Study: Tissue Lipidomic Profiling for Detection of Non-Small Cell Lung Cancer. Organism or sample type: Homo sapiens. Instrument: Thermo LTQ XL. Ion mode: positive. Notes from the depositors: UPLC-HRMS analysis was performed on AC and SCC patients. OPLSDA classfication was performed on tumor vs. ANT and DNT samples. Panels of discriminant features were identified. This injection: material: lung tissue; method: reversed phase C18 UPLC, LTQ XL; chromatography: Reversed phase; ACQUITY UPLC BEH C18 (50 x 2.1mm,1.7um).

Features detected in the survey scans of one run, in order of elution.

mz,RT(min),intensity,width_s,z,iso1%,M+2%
279.0922,13.47,2.1e3,13,-,-,-
171.1490,13.49,5.2e4,69,-,-,-
88.0751,13.49,4.0e4,4,-,-,-
132.1014,13.49,2.8e4,88,-,-,-
748.6087,13.49,8.2e3,26,-,-,-
244.1924,13.49,6.6e3,11,-,-,-
172.1339,13.49,3.5e3,10,-,-,-
385.3573,13.49,3.1e3,7,-,-,-
236.1144,13.49,2.7e3,24,-,-,-
339.3477,13.49,1.9e3,5,-,-,-
178.1603,13.49,1.7e3,17,-,-,-
301.1440,13.53,4.7e3,25,-,-,-
72.0550,13.53,3.1e3,5,-,-,-
790.5649,13.53,2.6e3,7,-,-,-
149.0226,13.53,2.1e3,45,-,-,-
302.3083,13.53,2.1e3,20,-,-,-
261.9633,13.53,1.7e3,8,-,-,-
406.3171,13.53,1.7e3,21,-,-,-
413.2704,13.54,5.9e3,8,-,-,-
118.0857,13.56,2.3e4,160,-,-,-
721.5996,13.56,5.3e3,8,-,-,-
103.1228,13.56,2.7e3,3,-,-,-
338.3341,13.56,2.2e3,4,-,-,-
280.2627,13.56,1.7e3,15,-,-,-
413.2639,13.58,8.8e3,48,-,-,-
151.0346,13.60,3.6e3,14,-,-,-
158.1169,13.60,2.2e3,13,-,-,-
618.9356,13.60,2.2e3,7,-,-,-
197.1238,13.60,1.9e3,16,-,-,-
414.2724,13.60,1.8e3,15,-,-,-
280.1651,13.61,4.5e3,13,-,-,-
245.1938,13.61,2.0e3,59,-,-,-
130.1221,13.61,1.8e3,17,-,-,-
146.0814,13.63,6.1e3,7,-,-,-
273.4902,13.63,4.8e3,21,-,-,-
813.6145,13.63,4.5e3,21,1,33,-
124.0386,13.63,3.7e3,11,-,-,-
167.0141,13.63,3.3e3,5,-,-,-
218.1409,13.63,3.3e3,12,-,-,-
202.1432,13.63,2.4e3,24,-,-,-
199.1347,13.65,4.9e3,15,-,-,-
197.1305,13.65,3.4e3,12,-,-,-
96.0457,13.65,2.6e3,11,-,-,-
128.0700,13.65,2.4e3,28,-,-,-
204.1227,13.65,2.0e3,14,-,-,-
136.0618,13.67,2.7e3,8,-,-,-
126.0542,13.67,2.5e3,15,-,-,-
384.3321,13.67,2.1e3,6,-,-,-
755.5744,13.67,2.0e3,20,-,-,-
280.9915,13.67,1.7e3,18,-,-,-
103.1112,13.68,8.8e4,6,-,-,-
227.1661,13.68,7.5e3,23,-,-,-
639.5016,13.68,2.4e3,17,-,-,-
618.9459,13.68,2.3e3,8,-,-,-
760.5867,13.68,1.7e3,5,-,-,-
88.0751,13.70,4.0e4,22,-,-,-
812.6235,13.70,6.6e3,8,-,-,-
634.5367,13.70,5.9e3,18,-,-,-
770.6024,13.70,4.7e3,18,-,-,-
676.5237,13.70,3.3e3,16,-,-,-
209.1551,13.70,3.1e3,26,-,-,-
406.3393,13.70,2.4e3,35,-,-,-
100.0754,13.70,2.3e3,5,-,-,-
279.1545,13.70,2.3e3,6,-,-,-
97.0754,13.70,2.3e3,21,-,-,-
773.6305,13.70,2.2e3,5,-,-,-
181.1330,13.70,1.8e3,17,-,-,-
384.3685,13.70,1.8e3,6,-,-,-
197.2038,13.72,7.9e3,14,-,-,-
236.1670,13.72,2.3e3,21,-,-,-
277.1278,13.72,2.1e3,24,-,-,-
331.3390,13.72,2.1e3,22,-,-,-
188.1639,13.72,1.8e3,17,-,-,-
116.0814,13.74,5.8e3,5,-,-,-
199.9899,13.74,3.9e3,41,-,-,-
144.1020,13.74,3.1e3,11,-,-,-
676.5346,13.74,2.6e3,15,-,-,-
186.1501,13.76,2.9e3,10,-,-,-
333.1513,13.76,1.7e3,8,-,-,-
301.1400,13.77,1.1e4,40,-,-,-
197.1997,13.77,7.7e3,6,-,-,-
338.3454,13.77,7.2e3,18,-,-,-
967.0822,13.77,2.7e3,14,-,-,-
168.1243,13.77,2.1e3,10,-,-,-
796.6197,13.79,2.8e4,17,1,41,12
65.0185,13.79,2.9e3,16,-,-,-
254.0304,13.79,2.8e3,13,-,-,-
296.2572,13.79,2.5e3,13,-,-,-
143.1171,13.79,1.8e3,17,-,-,-
72.0550,13.79,1.7e3,14,-,-,-
130.1584,13.81,9.0e3,7,-,-,-
274.2765,13.81,8.4e3,6,-,-,-
385.3579,13.81,4.1e3,8,-,-,-
639.4916,13.81,3.2e3,21,-,-,-
195.1245,13.81,2.5e3,38,-,-,-
176.0912,13.81,1.7e3,13,-,-,-
152.0709,13.83,5.6e3,8,-,-,-
171.1508,13.83,5.1e3,9,-,-,-
158.9652,13.83,3.2e3,18,-,-,-
618.9338,13.83,2.5e3,8,-,-,-
414.2668,13.83,2.0e3,15,-,-,-
61.0642,13.84,9.0e4,26,-,-,-
197.2066,13.84,8.0e3,7,-,-,-
822.6335,13.84,7.0e3,12,1,55,-
350.2650,13.84,4.0e3,47,-,-,-
772.6297,13.84,3.5e3,5,-,-,-
429.8181,13.84,3.2e3,20,-,-,-
408.3339,13.84,2.6e3,15,-,-,-
798.6364,13.84,2.1e3,12,-,-,-
635.5416,13.84,1.9e3,24,-,-,-
703.5529,13.86,5.6e3,7,-,-,-
330.3396,13.86,3.9e3,28,-,-,-
234.1327,13.86,3.0e3,14,-,-,-
665.5077,13.86,2.3e3,9,-,-,-
302.3082,13.86,2.0e3,9,-,-,-
192.1376,13.86,2.0e3,55,-,-,-
189.1015,13.86,1.9e3,10,-,-,-
241.7712,13.86,1.7e3,6,-,-,-
242.1767,13.88,9.6e3,5,-,-,-
102.1238,13.88,2.6e3,23,-,-,-
218.2112,13.88,2.0e3,29,-,-,-
596.5945,13.88,1.8e3,7,-,-,-
86.0593,13.88,1.8e3,8,-,-,-
702.5403,13.89,1.7e4,17,1,55,14
407.3356,13.89,1.3e4,42,-,-,-
384.3573,13.89,6.1e3,16,-,-,-
822.6446,13.89,5.6e3,14,-,-,-
199.1350,13.89,4.9e3,33,-,-,-
660.5523,13.89,3.9e3,10,1,52,-
130.0857,13.89,3.0e3,29,-,-,-
428.3881,13.89,3.0e3,19,-,-,-
374.3619,13.89,2.2e3,47,-,-,-
290.1995,13.91,5.7e3,7,-,-,-
214.1434,13.91,2.8e3,15,-,-,-
406.3186,13.91,2.4e3,22,-,-,-
523.6046,13.91,2.0e3,7,-,-,-
61.0642,13.93,9.0e4,3,-,-,-
794.5685,13.93,3.2e4,13,1,43,12
328.2877,13.93,9.0e3,12,-,-,-
197.2018,13.93,8.7e3,9,-,-,-
589.4761,13.93,3.8e3,17,-,-,-
391.2926,13.93,3.4e3,11,-,-,-
102.0543,13.93,2.4e3,23,-,-,-
770.5741,13.93,2.2e3,7,-,-,-
146.1647,13.93,1.8e3,21,-,-,-
76.0751,13.93,1.7e3,8,-,-,-
59.0598,13.95,7.2e4,6,-,-,-
59.0485,13.95,2.4e4,84,-,-,-
130.1220,13.95,2.6e3,9,-,-,-
226.1512,13.95,2.0e3,20,-,-,-
176.0912,13.95,1.9e3,14,-,-,-
180.1590,13.95,1.7e3,7,-,-,-
774.5364,13.96,5.4e3,10,1,60,-
412.3825,13.96,3.1e3,24,-,-,-
384.3228,13.96,2.7e3,27,-,-,-
236.1147,13.96,2.4e3,18,-,-,-
434.3281,13.96,2.3e3,16,-,-,-
125.1067,13.96,2.1e3,30,-,-,-
328.2630,13.96,1.7e3,19,-,-,-
795.5788,13.98,1.0e4,5,-,-,-
384.3595,13.98,9.2e3,12,-,-,-
422.3009,13.98,5.5e3,42,-,-,-
797.6327,13.98,4.4e3,10,-,-,-
382.3300,13.98,3.1e3,25,-,-,-
796.5235,13.98,2.0e3,15,-,-,-
197.1280,14.00,1.9e4,15,-,-,-
384.3394,14.00,9.4e3,21,-,-,-
550.5520,14.00,7.6e3,10,1,36,-
158.9645,14.00,5.7e3,4,-,-,-
384.3243,14.00,3.7e3,18,-,-,-
170.0672,14.00,2.7e3,21,-,-,-
315.7915,14.00,1.9e3,7,-,-,-
282.2782,14.01,5.6e3,42,-,-,-
584.5210,14.01,4.1e3,8,-,-,-
589.4853,14.01,3.2e3,14,-,-,-
382.3343,14.01,2.8e3,11,-,-,-
205.0748,14.01,2.5e3,10,-,-,-
365.2385,14.01,2.3e3,10,-,-,-
428.3405,14.01,2.1e3,14,-,-,-
838.6309,14.03,5.9e4,8,1,43,11
228.1951,14.03,9.9e3,8,-,-,-
244.1923,14.03,8.7e3,8,-,-,-
778.5823,14.03,6.2e3,10,1,78,-
434.3214,14.03,4.6e3,19,-,-,-
388.3973,14.03,3.9e3,9,-,-,-
770.5645,14.03,3.2e3,13,-,-,-
296.2581,14.03,2.9e3,18,-,-,-
550.5615,14.03,2.7e3,11,-,-,-
258.1716,14.03,2.4e3,10,-,-,-
775.5530,14.03,2.3e3,8,-,-,-
96.0878,14.03,2.3e3,26,-,-,-
796.5419,14.03,2.2e3,9,-,-,-
122.0805,14.03,1.9e3,13,-,-,-
195.1372,14.03,1.8e3,21,-,-,-
328.2836,14.05,1.9e4,28,1,16,-
384.3353,14.05,9.6e3,15,1,31,-
772.6169,14.05,9.2e3,10,1,65,-
384.3593,14.05,8.6e3,20,-,-,-
199.1369,14.05,6.9e3,13,-,-,-
812.6114,14.05,6.7e3,10,1,46,-
778.5698,14.05,6.0e3,11,-,-,-
199.9902,14.05,3.4e3,14,-,-,-
104.0699,14.05,3.1e3,13,-,-,-
428.3347,14.05,2.2e3,24,-,-,-
103.1129,14.05,1.7e3,12,-,-,-
184.1711,14.07,3.5e3,30,-,-,-
428.3821,14.07,3.3e3,21,-,-,-
360.3614,14.07,2.9e3,25,-,-,-
336.3252,14.07,2.6e3,11,-,-,-
254.0307,14.07,2.4e3,6,-,-,-
384.3131,14.07,2.4e3,15,-,-,-
339.3385,14.07,2.3e3,9,-,-,-
241.7756,14.07,2.2e3,11,-,-,-
109.0755,14.07,2.2e3,13,-,-,-
414.2688,14.07,2.0e3,25,-,-,-
338.3412,14.08,5.8e4,23,1,13,-
171.1493,14.08,3.7e4,5,-,-,-
772.6289,14.08,1.1e4,10,1,44,-
197.2068,14.08,9.5e3,6,-,-,-
774.5484,14.08,4.1e3,13,-,-,-
523.5979,14.08,3.3e3,26,-,-,-
452.3891,14.08,2.8e3,33,-,-,-
131.0814,14.08,2.4e3,7,-,-,-
279.1645,14.08,2.1e3,11,-,-,-
384.3852,14.08,1.8e3,17,-,-,-
88.0751,14.10,3.6e4,14,-,-,-
610.5378,14.10,3.0e4,10,1,32,7
615.4923,14.10,1.7e4,8,1,41,-
386.3569,14.10,8.2e3,15,-,-,-
218.1407,14.10,5.3e3,18,-,-,-
452.3819,14.10,4.4e3,14,-,-,-
384.3715,14.10,4.1e3,18,-,-,-
227.1666,14.10,4.1e3,7,-,-,-
70.9349,14.10,3.4e3,22,-,-,-
166.0858,14.10,2.7e3,9,-,-,-
728.5658,14.10,2.2e3,4,-,-,-
197.2876,14.10,2.0e3,9,-,-,-
197.1289,14.12,1.1e4,4,-,-,-
611.5489,14.12,5.8e3,7,-,-,-
358.3713,14.12,3.5e3,20,-,-,-
434.3271,14.12,3.0e3,10,-,-,-
168.1234,14.12,2.9e3,8,-,-,-
631.4663,14.12,2.8e3,8,-,-,-
415.3876,14.12,2.6e3,14,-,-,-
241.7688,14.12,2.2e3,5,-,-,-
158.9636,14.13,1.2e4,12,-,-,-
197.2087,14.13,1.0e4,7,-,-,-
339.3477,14.13,6.0e3,14,-,-,-
413.2693,14.13,5.9e3,12,-,-,-
702.5512,14.13,4.5e3,4,-,-,-
116.0812,14.13,3.6e3,32,-,-,-
443.3992,14.13,3.4e3,13,-,-,-
429.4023,14.13,3.2e3,18,-,-,-
967.0665,14.13,2.8e3,5,-,-,-
204.1226,14.13,2.7e3,17,-,-,-
442.4000,14.13,2.3e3,11,-,-,-
704.5594,14.13,2.1e3,9,-,-,-
315.7786,14.13,2.0e3,5,-,-,-
60.0550,14.13,1.8e3,9,-,-,-
384.3370,14.15,1.0e4,21,-,-,-
384.3605,14.15,1.0e4,9,-,-,-
384.3675,14.15,5.2e3,21,-,-,-
205.0878,14.15,4.9e3,21,-,-,-
120.1014,14.15,1.7e3,8,-,-,-
74.0594,14.17,3.0e4,206,-,-,-
59.0485,14.17,2.7e4,14,-,-,-
101.0704,14.17,4.0e3,21,-,-,-
117.1015,14.17,2.1e3,4,-,-,-
820.6178,14.18,1.7e4,12,1,49,-
589.5427,14.18,7.0e3,8,-,-,-
636.5632,14.18,6.6e3,10,-,-,-
770.5753,14.18,2.8e3,9,-,-,-
134.0807,14.18,1.9e3,7,-,-,-
821.6216,14.20,7.8e3,14,-,-,-
522.6024,14.20,3.2e3,30,-,-,-
275.2767,14.20,3.0e3,31,-,-,-
187.1269,14.20,2.9e3,9,-,-,-
660.5744,14.20,2.6e3,6,-,-,-
524.5454,14.20,1.9e3,4,-,-,-
588.5299,14.22,4.8e4,8,1,37,-
636.5528,14.22,1.3e4,11,1,40,-
784.5817,14.22,1.0e4,7,1,42,-
760.6486,14.22,4.5e3,6,-,-,-
180.0802,14.22,3.2e3,13,-,-,-
132.1030,14.22,3.2e3,9,-,-,-
234.9997,14.22,1.9e3,11,-,-,-
111.0547,14.22,1.9e3,11,-,-,-
84.7348,14.23,3.9e4,8,-,-,-
62.9509,14.23,3.0e4,7,-,-,-
759.6346,14.23,1.5e4,10,1,32,-
386.3524,14.23,9.9e3,31,-,-,-
84.8461,14.23,8.2e3,4,-,-,-
765.6179,14.23,5.6e3,6,-,-,-
197.1310,14.23,3.5e3,9,-,-,-
291.1993,14.23,3.3e3,5,-,-,-
163.1323,14.23,3.1e3,27,-,-,-
681.4794,14.23,2.9e3,9,-,-,-
53.5411,14.23,2.7e3,9,-,-,-
234.1330,14.23,1.8e3,13,-,-,-
197.2113,14.25,1.8e4,11,-,-,-
225.1500,14.25,7.4e3,5,-,-,-
728.5542,14.25,6.2e3,13,1,53,-
230.1745,14.25,3.2e3,12,-,-,-
200.1276,14.25,1.8e3,46,-,-,-
548.5372,14.26,2.0e4,9,1,34,-
70.9349,14.26,5.6e3,9,-,-,-
96.0453,14.26,4.0e3,10,-,-,-
339.3348,14.26,2.9e3,10,-,-,-
174.1281,14.28,7.2e3,14,-,-,-
268.1034,14.28,4.5e3,18,-,-,-
754.5840,14.28,4.0e3,8,-,-,-
1142.2751,14.28,3.1e3,11,-,-,-
53.7481,14.28,1.9e3,6,-,-,-
283.7379,14.30,1.9e4,18,-,-,-
799.6035,14.30,6.1e3,7,-,-,-
197.1167,14.30,5.6e3,12,-,-,-
788.8306,14.30,4.6e3,9,-,-,-
87.7369,14.31,8.6e4,8,-,-,-
69.0441,14.31,3.5e4,130,-,-,-
810.5944,14.31,3.2e4,9,1,57,16
660.5523,14.31,1.7e4,8,-,-,-
391.2900,14.31,1.3e4,9,-,-,-
199.1417,14.31,1.0e4,9,-,-,-
797.5949,14.31,8.7e3,8,-,-,-
197.1566,14.31,5.3e3,9,-,-,-
164.0912,14.31,5.2e3,34,-,-,-
199.1451,14.31,4.8e3,12,-,-,-
70.7851,14.31,3.5e3,30,-,-,-
104.0698,14.31,3.3e3,18,-,-,-
770.5656,14.31,3.3e3,11,-,-,-
78.9456,14.31,3.1e3,17,-,-,-
97.0754,14.31,3.1e3,29,-,-,-
144.0650,14.31,2.8e3,7,-,-,-
60.4431,14.31,2.5e3,16,-,-,-
811.6658,14.33,2.2e4,9,1,50,12
796.5818,14.33,2.1e4,8,1,38,-
791.6222,14.33,2.1e4,10,1,29,-
197.2088,14.33,1.6e4,8,-,-,-
356.3143,14.33,5.9e3,16,-,-,-
1111.6399,14.33,2.6e3,9,-,-,-
68.7711,14.33,2.6e3,28,-,-,-
219.1414,14.33,2.6e3,10,-,-,-
154.7328,14.33,2.0e3,8,-,-,-
788.6492,14.34,2.2e4,8,1,44,-
788.5911,14.34,2.0e4,9,1,42,-
789.6444,14.34,9.3e3,10,-,-,-
789.5807,14.34,8.7e3,7,-,-,-
785.6494,14.34,6.7e3,10,1,64,-
618.9317,14.34,6.3e3,16,-,-,-
72.0801,14.34,3.6e3,34,-,-,-
734.6024,14.34,3.5e3,10,-,-,-
197.2891,14.34,3.4e3,15,-,-,-
315.7829,14.34,3.3e3,22,-,-,-
69.6363,14.34,3.2e3,10,-,-,-
315.1217,14.34,3.2e3,41,-,-,-
53.5413,14.34,3.1e3,23,-,-,-
109.0753,14.34,2.9e3,9,-,-,-
665.5194,14.34,2.2e3,13,-,-,-
53.7308,14.34,2.1e3,6,-,-,-
822.6340,14.36,3.0e4,15,1,47,16
88.1114,14.36,2.1e4,29,-,-,-
199.1390,14.36,1.1e4,24,-,-,-
796.5947,14.36,9.5e3,7,-,-,-
788.5543,14.36,8.5e3,9,-,-,-
788.6947,14.36,7.7e3,7,-,-,-
661.5558,14.36,6.7e3,9,-,-,-
967.0792,14.36,5.2e3,21,-,-,-
100.0751,14.36,3.7e3,10,-,-,-
796.5434,14.36,3.1e3,9,-,-,-
279.0927,14.36,3.1e3,27,-,-,-
365.2393,14.36,2.9e3,19,-,-,-
53.5417,14.36,2.2e3,6,-,-,-
199.1364,14.37,1.1e4,12,-,-,-
592.5621,14.37,6.8e3,8,-,-,-
382.3298,14.37,4.5e3,32,-,-,-
665.5078,14.37,4.1e3,10,-,-,-
681.4875,14.37,4.0e3,12,-,-,-
58.6172,14.37,3.6e3,17,-,-,-
618.5784,14.37,3.5e3,10,-,-,-
199.1489,14.37,3.1e3,15,-,-,-
246.2424,14.37,2.2e3,8,-,-,-
815.6316,14.39,1.5e4,18,1,32,-
273.4902,14.39,9.2e3,9,-,-,-
686.5693,14.39,7.4e3,10,1,35,-
588.5386,14.39,6.6e3,7,-,-,-
191.0293,14.39,2.7e3,34,-,-,-
60.0438,14.41,4.6e4,155,-,-,-
864.6433,14.41,1.1e4,8,1,75,-
172.1328,14.41,5.7e3,8,-,-,-
125.0703,14.41,4.8e3,21,-,-,-
228.1674,14.41,3.1e3,6,-,-,-
799.6472,14.41,3.1e3,8,-,-,-
85.0582,14.42,3.1e4,41,-,-,-
61.0390,14.42,2.9e4,625,-,-,-
815.6424,14.42,1.0e4,11,1,46,-
384.3368,14.42,8.1e3,24,-,-,-
798.6336,14.42,6.1e3,15,-,-,-
864.6565,14.42,4.8e3,8,-,-,-
412.3762,14.42,4.6e3,58,-,-,-
384.3631,14.42,4.0e3,7,-,-,-
